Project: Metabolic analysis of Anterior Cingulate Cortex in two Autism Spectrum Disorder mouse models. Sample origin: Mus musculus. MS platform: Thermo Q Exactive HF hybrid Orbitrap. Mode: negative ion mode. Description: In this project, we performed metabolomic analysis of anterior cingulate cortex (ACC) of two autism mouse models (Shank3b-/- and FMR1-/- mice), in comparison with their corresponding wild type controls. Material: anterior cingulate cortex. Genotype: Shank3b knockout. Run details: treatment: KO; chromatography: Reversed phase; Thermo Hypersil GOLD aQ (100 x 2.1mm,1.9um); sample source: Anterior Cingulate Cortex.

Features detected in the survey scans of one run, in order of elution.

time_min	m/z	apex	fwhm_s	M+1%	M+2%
14.43	430.1785	7.6e5	4	-	-
14.43	463.2266	7.6e5	4	-	-
14.43	123.0124	7.4e5	29	-	-
14.43	524.4966	6.4e5	5	-	-
14.43	168.9636	5.4e5	18	-	-
14.43	251.8203	5.1e5	4	-	-
14.43	254.6270	4.2e5	4	-	-
14.43	834.5316	4.0e5	20	-	-
14.43	421.2037	3.7e5	4	-	-
14.43	115.9439	3.6e5	9	-	-
14.43	305.2161	3.1e5	21	-	-
14.43	641.2194	3.1e5	6	-	-
14.43	924.4574	3.0e5	4	-	-
14.43	557.2895	2.7e5	5	-	-
14.43	182.9791	2.3e5	13	-	-
14.43	425.2205	2.3e5	15	-	-
14.43	746.5374	2.2e5	4	-	-
14.43	608.3214	1.9e5	4	-	-
14.43	773.5327	1.8e5	5	-	-
14.43	685.3505	1.5e5	9	-	-
14.43	252.9291	1.5e5	63	-	-
14.43	537.2348	1.5e5	7	-	-
14.44	624.2052	1.2e6	5	39	-
14.44	589.4343	1.2e6	6	50	-
14.44	131.0704	1.0e6	5	-	-
14.44	358.2465	8.8e5	4	-	-
14.44	429.1805	7.8e5	4	-	-
14.44	625.3836	7.4e5	25	46	-
14.44	462.1637	5.7e5	4	-	-
14.44	653.3959	5.6e5	4	-	-
14.44	578.3482	4.9e5	4	-	-
14.44	131.0734	4.4e5	5	-	-
14.44	380.2603	4.3e5	4	-	-
14.44	285.2442	4.3e5	6	-	-
14.44	491.1227	4.0e5	22	46	-
14.44	541.4476	3.6e5	4	-	-
14.44	918.9860	3.6e5	19	-	-
14.44	311.2058	3.4e5	4	-	-
14.44	366.2018	3.1e5	14	-	-
14.44	394.2338	3.0e5	9	-	-
14.44	131.3214	2.8e5	4	-	-
14.46	1025.5680	9.9e5	4	-	-
14.46	412.2538	4.1e5	4	-	-
14.46	621.3059	3.9e5	4	-	-
14.46	349.2244	3.6e5	12	-	-
14.46	392.2352	3.0e5	7	-	-
14.46	356.2816	3.0e5	4	-	-
14.46	474.2093	2.6e5	10	-	-
14.46	464.1292	2.4e5	21	-	-
14.46	353.2166	2.3e5	9	-	-
14.46	404.2160	2.3e5	17	-	-
14.47	355.1952	9.7e5	6	-	-
14.47	685.4042	8.9e5	27	65	-
14.47	427.2022	8.8e5	25	-	-
14.47	820.5512	5.9e5	4	66	-
14.47	125.0704	5.7e5	3	-	-
14.47	295.2283	3.8e5	5	-	-
14.49	546.2850	8.3e5	4	-	-
14.49	405.2124	6.1e5	8	-	-
14.49	393.2318	1.1e6	25	-	-
14.49	431.2657	1.0e6	5	-	-
14.49	496.2697	9.4e5	4	-	-
14.49	447.2740	9.1e5	5	-	-
14.51	367.1982	1.2e6	44	-	-
14.51	249.1866	1.0e6	4	-	-
14.51	772.4159	9.9e5	3	-	-
14.51	422.1200	8.6e5	24	-	-
14.51	615.4645	8.4e5	4	-	-
14.51	325.4563	7.5e5	3	-	-
14.51	162.3627	4.2e5	3	-	-
14.52	329.0351	1.3e6	3	-	-
14.52	461.2514	1.3e6	3	-	-
14.52	297.2235	1.1e6	3	-	-
14.52	741.4276	1.1e6	3	-	-
14.52	325.4457	1.0e6	3	-	-
14.52	460.2544	8.8e5	3	-	-
14.52	747.4705	8.2e5	3	-	-
14.52	162.3592	6.8e5	4	-	-
14.52	722.4766	5.3e5	3	-	-
14.53	1016.6342	1.2e6	3	-	-
14.53	528.3104	1.0e6	3	-	-
14.54	414.1879	5.9e5	32	-	-
14.54	205.0874	6.6e5	5	-	-
14.55	306.9367	1.2e6	4	-	-
14.56	671.4433	9.9e5	6	-	-
14.56	419.2286	9.7e5	11	-	-
14.57	473.2079	1.3e6	15	-	-
14.57	423.2747	1.2e6	4	-	-
14.57	232.0477	1.1e6	3	-	-
14.57	257.2288	7.0e5	4	-	-
14.58	723.4701	1.1e6	6	-	-
14.58	479.1419	1.1e6	9	-	-
14.58	231.2125	1.0e6	4	-	-
14.58	478.2143	1.0e6	9	-	-
14.58	775.4514	9.7e5	5	-	-
14.58	156.3625	9.5e5	4	-	-
14.58	151.8695	7.2e5	3	-	-
14.58	156.3591	1.3e6	4	-	-
14.58	918.9859	1.0e6	11	-	-
14.58	233.0436	8.8e5	5	-	-
